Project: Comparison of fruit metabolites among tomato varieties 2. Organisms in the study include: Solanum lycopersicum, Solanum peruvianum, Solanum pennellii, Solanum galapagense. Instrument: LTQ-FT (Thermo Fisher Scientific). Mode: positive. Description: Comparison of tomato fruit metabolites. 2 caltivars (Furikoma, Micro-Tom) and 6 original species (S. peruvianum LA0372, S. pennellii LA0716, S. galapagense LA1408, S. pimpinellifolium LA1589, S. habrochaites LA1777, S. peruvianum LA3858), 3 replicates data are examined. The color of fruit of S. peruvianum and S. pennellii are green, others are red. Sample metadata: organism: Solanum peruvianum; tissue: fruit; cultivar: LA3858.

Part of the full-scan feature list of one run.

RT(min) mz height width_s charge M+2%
34.07 287.162 2.6e4 15 - -
34.07 432.238 1.3e4 7 - -
34.07 652.406 1.2e4 8 - -
34.09 762.211 5.7e4 13 1 80
34.09 995.454 5.1e4 12 1 -
34.09 790.380 4.9e4 10 1 -
34.09 811.309 2.6e4 12 - -
34.09 285.133 1.2e4 10 - -
34.09 756.538 8.8e3 34 - -
34.12 425.136 9.4e3 17 - -
34.12 250.207 6.1e3 10 - -
34.15 271.188 8.1e4 13 - -
34.18 378.045 7.0e3 29 - -
34.20 280.248 3.8e4 10 - -
34.20 818.411 1.6e4 16 - -
34.20 609.298 1.2e4 22 - -
34.20 224.186 9.9e3 12 - -
34.20 379.042 5.1e3 15 - -
34.23 239.212 1.3e4 11 - -
34.23 1103.700 1.3e4 34 - -
34.26 381.035 2.0e4 11 - -
34.29 759.589 8.4e3 10 - -
34.39 810.877 1.4e4 20 2 -
34.39 378.042 1.3e4 21 - -
34.45 294.112 9.7e4 8 - -
34.45 249.208 9.4e3 13 - -
34.47 861.357 7.9e4 13 1 -
34.47 394.289 2.9e4 16 - -
34.47 758.536 2.5e4 18 1 -
34.53 142.097 3.7e4 16 - -
34.61 1125.683 1.3e4 6 - -
34.64 266.232 7.7e4 6 - -
34.64 377.041 7.3e4 32 - -
34.64 469.353 3.0e4 6 - -
34.64 381.035 2.3e4 11 - -
34.64 382.029 1.5e4 11 - -
34.64 811.383 6.2e3 16 - -
34.66 758.585 1.6e4 11 - -
34.66 540.602 1.3e4 14 - -
34.69 254.089 7.9e4 8 - -
34.69 224.186 1.1e4 18 - -
34.69 207.159 9.0e3 52 - -
34.71 236.184 6.2e4 11 - -
34.74 476.271 1.6e4 9 - -
34.76 810.379 1.4e4 30 - -
34.79 469.354 4.0e4 20 - -
34.79 541.281 3.2e4 83 - -
34.79 545.945 7.8e3 13 - -
34.82 379.038 7.3e4 33 - -
34.82 239.212 9.5e3 13 - -
34.82 810.447 4.5e3 7 - -
34.85 236.184 6.7e4 14 - -
34.85 744.555 5.7e3 12 - -
34.88 426.262 3.5e4 9 - -
34.88 381.035 2.3e4 10 - -
34.88 143.118 8.7e3 9 - -
34.91 250.209 9.6e3 40 - -
34.94 551.854 7.4e3 14 - -
34.99 236.184 6.7e4 10 - -
34.99 142.097 3.4e4 32 - -
34.99 818.412 1.6e4 52 - -
34.99 271.188 1.4e4 26 - -
34.99 546.278 9.5e3 14 - -
34.99 1118.688 9.1e3 23 - -
34.99 1123.639 7.6e3 16 - -
35.02 266.233 5.5e4 21 - -
35.08 381.035 2.1e4 10 - -
35.08 539.620 1.2e4 9 - -
35.11 540.939 9.9e3 28 - -
35.14 249.206 6.0e4 43 - -
35.14 142.098 3.3e4 14 - -
35.20 308.001 1.9e4 44 - -
35.20 541.615 1.5e4 28 - -
35.20 744.553 9.8e3 19 - -
35.20 1102.658 5.5e3 16 - -
35.23 294.264 1.1e4 26 - -
35.26 266.233 6.0e4 22 - -
35.26 476.276 2.6e4 10 - -
35.26 607.265 1.7e4 21 - -
35.26 757.540 6.9e3 21 - -
35.29 142.098 2.4e4 9 - -
35.29 610.212 1.0e4 24 - -
35.29 376.052 4.5e3 14 - -
35.34 476.277 6.9e4 8 1 -
35.34 541.281 3.5e4 26 - -
35.34 378.039 3.1e4 118 - -
35.37 239.212 1.5e4 50 - -
35.40 469.354 4.2e4 107 - -
35.40 1120.730 1.2e4 24 - -
35.43 142.097 3.5e4 14 - -
35.45 236.184 6.6e4 26 - -
35.45 1124.644 6.1e3 50 - -
35.51 293.211 3.1e4 10 - -
35.51 311.222 2.4e4 12 - -
35.51 381.036 2.3e4 10 - -
35.51 308.001 1.8e4 33 - -
35.51 810.380 1.5e4 10 - -
35.51 810.432 1.4e4 27 1 -
35.51 545.944 9.3e3 43 - -
35.51 236.177 5.8e3 27 - -
